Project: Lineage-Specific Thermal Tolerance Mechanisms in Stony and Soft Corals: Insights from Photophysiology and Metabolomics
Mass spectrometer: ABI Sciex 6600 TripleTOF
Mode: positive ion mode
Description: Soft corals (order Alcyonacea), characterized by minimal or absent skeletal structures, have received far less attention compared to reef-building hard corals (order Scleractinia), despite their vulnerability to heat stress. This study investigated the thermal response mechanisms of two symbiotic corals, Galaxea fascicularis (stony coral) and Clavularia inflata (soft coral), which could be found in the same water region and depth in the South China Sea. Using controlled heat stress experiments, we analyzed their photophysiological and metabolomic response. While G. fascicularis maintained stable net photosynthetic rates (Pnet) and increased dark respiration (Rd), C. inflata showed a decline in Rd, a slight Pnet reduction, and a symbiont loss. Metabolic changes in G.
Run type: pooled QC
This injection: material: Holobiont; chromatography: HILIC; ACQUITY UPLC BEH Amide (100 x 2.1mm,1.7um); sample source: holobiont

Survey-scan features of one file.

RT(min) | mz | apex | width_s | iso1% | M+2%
3.21 | 156.150 | 2.3e6 | 14 | - | -
3.21 | 126.066 | 2.3e6 | 15 | - | -
3.21 | 538.375 | 2.1e6 | 4 | - | -
3.21 | 176.058 | 1.8e6 | 32 | - | -
3.21 | 535.240 | 1.4e6 | 5 | - | -
3.21 | 102.091 | 1.2e6 | 51 | - | -
3.22 | 314.233 | 1.5e7 | 3 | 18 | -
3.22 | 522.392 | 1.1e7 | 3 | 31 | -
3.22 | 532.374 | 8.2e6 | 3 | 32 | -
3.22 | 428.337 | 7.6e6 | 3 | 28 | -
3.22 | 518.493 | 5.7e6 | 4 | 37 | -
3.22 | 643.518 | 5.5e6 | 4 | 42 | -
3.22 | 198.124 | 3.5e6 | 4 | - | -
3.22 | 608.361 | 1.9e6 | 3 | - | -
3.22 | 592.382 | 1.9e6 | 3 | - | -
3.22 | 186.077 | 1.6e6 | 66 | - | -
3.22 | 245.113 | 1.4e6 | 13 | - | -
3.22 | 610.360 | 1.3e6 | 4 | - | -
3.22 | 588.374 | 1.3e6 | 3 | - | -
3.22 | 500.483 | 1.3e6 | 4 | - | -
3.22 | 625.507 | 1.3e6 | 4 | - | -
3.22 | 695.325 | 1.2e6 | 7 | - | -
3.22 | 158.071 | 1.2e6 | 70 | - | -
3.22 | 274.673 | 1.1e6 | 3 | - | -
3.22 | 227.104 | 1.1e6 | 10 | - | -
3.22 | 180.113 | 1.1e6 | 24 | - | -
3.23 | 416.337 | 6.9e6 | 5 | 25 | -
3.23 | 180.102 | 3.1e6 | 3 | - | -
3.23 | 303.119 | 2.9e6 | 7 | - | -
3.23 | 415.157 | 2.3e6 | 5 | - | -
3.23 | 174.124 | 2.0e6 | 4 | - | -
3.23 | 199.098 | 1.7e6 | 37 | - | -
3.23 | 417.173 | 1.6e6 | 8 | - | -
3.23 | 214.109 | 1.6e6 | 11 | - | -
3.23 | 189.114 | 1.5e6 | 45 | - | -
3.23 | 101.107 | 1.5e6 | 9 | - | -
3.23 | 177.088 | 1.2e6 | 12 | - | -
3.23 | 165.114 | 1.1e6 | 46 | - | -
3.23 | 165.088 | 1.1e6 | 37 | - | -
3.24 | 502.293 | 4.5e6 | 3 | - | -
3.24 | 582.401 | 4.3e6 | 5 | 32 | -
3.24 | 628.443 | 3.2e6 | 4 | 50 | -
3.24 | 200.093 | 1.8e6 | 82 | - | -
3.24 | 508.377 | 1.7e6 | 5 | - | -
3.24 | 518.359 | 1.6e6 | 3 | - | -
3.25 | 209.151 | 8.1e6 | 3 | - | -
3.25 | 254.161 | 6.0e6 | 6 | 11 | -
3.25 | 414.322 | 4.1e6 | 4 | 32 | -
3.25 | 330.166 | 3.6e6 | 5 | - | -
3.25 | 412.306 | 3.0e6 | 5 | 25 | -
3.25 | 194.118 | 2.0e6 | 5 | - | -
3.26 | 450.335 | 7.0e6 | 3 | 24 | -
3.26 | 432.324 | 2.9e6 | 3 | - | -
3.26 | 242.161 | 1.9e6 | 3 | - | -
3.27 | 351.301 | 1.5e7 | 5 | 22 | 3
3.27 | 100.112 | 9.3e6 | 7 | 6 | -
3.27 | 319.114 | 3.1e6 | 4 | - | -
3.27 | 480.309 | 2.6e6 | 3 | - | -
3.27 | 300.192 | 2.5e6 | 3 | - | -
3.27 | 504.344 | 1.7e6 | 3 | - | -
3.27 | 266.212 | 1.6e6 | 4 | - | -
3.27 | 210.080 | 1.5e6 | 5 | - | -
3.28 | 312.217 | 9.1e6 | 3 | 19 | -
3.28 | 410.290 | 3.0e6 | 5 | 25 | -
3.28 | 538.263 | 2.6e6 | 3 | - | -
3.29 | 406.154 | 3.6e6 | 4 | 22 | -
3.29 | 561.862 | 1.8e6 | 3 | - | -
3.31 | 132.102 | 1.4e7 | 3 | 6 | -
3.31 | 468.345 | 1.2e7 | 3 | 27 | -
3.31 | 277.139 | 9.9e6 | 3 | 12 | -
3.31 | 112.051 | 9.4e6 | 4 | - | -
3.31 | 490.328 | 1.3e6 | 3 | - | -
3.32 | 402.322 | 2.5e6 | 4 | 30 | -
3.32 | 400.306 | 2.4e6 | 5 | 29 | -
3.32 | 600.411 | 1.9e6 | 3 | - | -
3.33 | 174.124 | 1.3e7 | 3 | - | -
3.33 | 427.390 | 5.5e6 | 3 | 29 | -
3.33 | 454.330 | 2.0e6 | 3 | - | -
3.33 | 256.166 | 1.5e6 | 4 | - | -
3.33 | 673.529 | 1.0e6 | 4 | - | -
3.34 | 178.134 | 1.4e7 | 3 | 12 | -
3.34 | 112.087 | 5.0e6 | 4 | - | -
3.34 | 214.166 | 4.6e6 | 3 | - | -
3.34 | 141.102 | 4.4e6 | 6 | - | -
3.34 | 170.140 | 3.2e6 | 3 | - | -
3.34 | 415.157 | 2.9e6 | 4 | - | -
3.34 | 100.051 | 2.8e6 | 146 | - | -
3.34 | 349.285 | 2.0e6 | 5 | 20 | -
3.34 | 201.088 | 1.9e6 | 36 | - | -
3.34 | 155.082 | 1.2e6 | 4 | - | -
3.34 | 150.103 | 1.2e6 | 76 | - | -
3.35 | 219.098 | 9.7e6 | 20 | 10 | -
3.35 | 74.097 | 3.3e6 | 25 | - | -
3.35 | 413.374 | 3.0e6 | 3 | - | -
3.35 | 659.513 | 2.6e6 | 4 | 47 | -
3.35 | 188.128 | 2.5e6 | 4 | - | -
3.35 | 534.489 | 1.9e6 | 4 | 45 | -
3.35 | 143.129 | 1.2e6 | 4 | - | -
3.36 | 508.291 | 1.6e6 | 3 | - | -
3.37 | 299.160 | 7.7e6 | 3 | 17 | -
3.37 | 418.182 | 2.7e6 | 7 | - | -
3.37 | 709.257 | 2.1e6 | 7 | 30 | -
3.38 | 399.358 | 6.7e6 | 3 | 24 | -
3.38 | 388.306 | 6.1e6 | 3 | 24 | -
3.38 | 347.183 | 3.0e6 | 3 | - | -
3.38 | 266.069 | 1.7e6 | 5 | - | -
3.38 | 202.071 | 1.2e6 | 7 | - | -
3.39 | 386.290 | 6.5e6 | 3 | 24 | -
3.39 | 174.149 | 5.9e6 | 5 | 11 | -
3.39 | 195.135 | 5.4e6 | 3 | - | -
3.39 | 240.018 | 1.3e6 | 3 | - | -
3.40 | 88.112 | 4.0e6 | 3 | - | -
3.40 | 398.290 | 2.5e6 | 4 | 24 | -
3.40 | 115.123 | 1.6e6 | 13 | - | -
3.40 | 592.348 | 1.2e6 | 4 | - | -
3.40 | 440.206 | 1.2e6 | 8 | - | -
3.40 | 436.215 | 1.2e6 | 9 | - | -
3.42 | 383.145 | 1.5e7 | 3 | 19 | -
3.42 | 415.171 | 1.3e7 | 3 | 17 | -
3.42 | 397.161 | 1.1e7 | 3 | - | -
3.42 | 540.219 | 1.0e7 | 3 | 28 | -
3.42 | 384.177 | 9.1e6 | 3 | - | -
3.42 | 433.182 | 6.0e6 | 3 | - | -
3.42 | 429.187 | 5.9e6 | 3 | - | -
3.42 | 549.220 | 4.7e6 | 3 | - | -
3.42 | 400.172 | 4.3e6 | 3 | - | -
3.42 | 423.138 | 3.5e6 | 3 | - | -
3.42 | 432.198 | 2.8e6 | 3 | - | -
3.42 | 297.185 | 2.4e6 | 4 | - | -
3.42 | 535.204 | 2.1e6 | 3 | - | -
3.42 | 437.153 | 2.0e6 | 3 | - | -
3.42 | 247.129 | 1.4e6 | 3 | - | -
3.42 | 275.124 | 1.1e6 | 6 | - | -
3.43 | 968.659 | 1.6e6 | 5 | 66 | -
3.44 | 124.087 | 1.1e7 | 7 | 6 | -
3.44 | 384.275 | 4.3e6 | 4 | 21 | -
3.44 | 695.242 | 2.3e6 | 7 | 37 | -
3.44 | 940.628 | 1.4e6 | 3 | - | -
3.44 | 382.259 | 1.2e6 | 4 | - | -
3.45 | 286.201 | 1.4e7 | 3 | 18 | -
3.45 | 256.166 | 8.0e6 | 3 | - | -
3.45 | 434.340 | 4.1e6 | 3 | 26 | -
3.45 | 263.123 | 1.9e6 | 4 | - | -
3.46 | 186.103 | 1.1e6 | 67 | - | -
3.47 | 286.176 | 3.0e6 | 3 | - | -
3.47 | 305.318 | 2.0e6 | 3 | 51 | -
3.47 | 233.113 | 1.4e6 | 3 | - | -
3.48 | 455.189 | 9.3e6 | 3 | 20 | -
3.48 | 250.080 | 4.7e6 | 5 | - | -
3.48 | 168.124 | 4.1e6 | 3 | - | -
3.48 | 266.054 | 1.5e6 | 5 | - | -
3.48 | 412.107 | 1.4e6 | 5 | - | -
3.49 | 383.145 | 1.0e7 | 3 | 18 | -
3.49 | 182.045 | 8.3e6 | 5 | 8 | -
3.49 | 254.100 | 8.0e6 | 5 | 8 | -
3.49 | 140.034 | 7.9e6 | 5 | - | -
3.49 | 415.171 | 6.7e6 | 4 | - | -
3.49 | 397.161 | 6.4e6 | 3 | 19 | -
3.49 | 154.014 | 5.6e6 | 5 | - | -
3.49 | 222.074 | 4.0e6 | 4 | - | -
3.49 | 185.045 | 3.9e6 | 5 | - | -
3.49 | 266.064 | 3.9e6 | 4 | - | -
3.49 | 244.082 | 2.7e6 | 5 | - | -
3.49 | 259.081 | 2.2e6 | 5 | - | -
3.49 | 258.097 | 2.2e6 | 23 | - | -
3.49 | 352.098 | 2.0e6 | 5 | - | -
3.49 | 122.024 | 2.0e6 | 5 | - | -
3.49 | 192.105 | 2.0e6 | 4 | - | -
3.49 | 351.119 | 1.9e6 | 3 | - | -
3.49 | 314.064 | 1.9e6 | 5 | - | -
3.49 | 337.103 | 1.9e6 | 3 | - | -
3.49 | 330.116 | 1.9e6 | 4 | - | -
3.49 | 428.084 | 1.7e6 | 4 | - | -
3.49 | 358.098 | 1.6e6 | 5 | - | -
3.49 | 136.003 | 1.6e6 | 4 | - | -
3.49 | 387.108 | 1.5e6 | 5 | - | -
3.49 | 199.060 | 1.5e6 | 5 | - | -
3.49 | 157.050 | 1.5e6 | 5 | - | -
3.49 | 400.172 | 1.4e6 | 5 | - | -
3.49 | 339.104 | 1.4e6 | 4 | - | -
3.49 | 392.138 | 1.4e6 | 5 | - | -
3.49 | 228.098 | 1.3e6 | 7 | - | -
3.49 | 171.029 | 1.3e6 | 5 | - | -
3.49 | 314.108 | 1.1e6 | 4 | - | -
3.49 | 413.215 | 1.1e6 | 3 | - | -
3.50 | 467.225 | 5.7e6 | 3 | 16 | -
3.50 | 540.219 | 5.6e6 | 4 | 29 | -
3.50 | 429.187 | 2.9e6 | 4 | - | -
3.50 | 384.177 | 2.8e6 | 4 | - | -
3.52 | 152.071 | 3.0e6 | 3 | - | -
3.52 | 584.209 | 2.4e6 | 5 | 31 | -
3.53 | 216.079 | 1.2e6 | 3 | - | -
3.54 | 307.224 | 3.9e6 | 7 | 14 | -
3.54 | 452.808 | 2.7e6 | 6 | 56 | -
3.54 | 677.372 | 1.9e6 | 3 | - | -
3.54 | 482.347 | 1.3e6 | 10 | - | -
3.54 | 84.045 | 1.2e6 | 23 | - | -
3.54 | 182.081 | 1.1e6 | 33 | - | -
3.55 | 697.341 | 6.2e6 | 3 | 33 | 17
3.55 | 235.990 | 3.5e6 | 5 | - | -
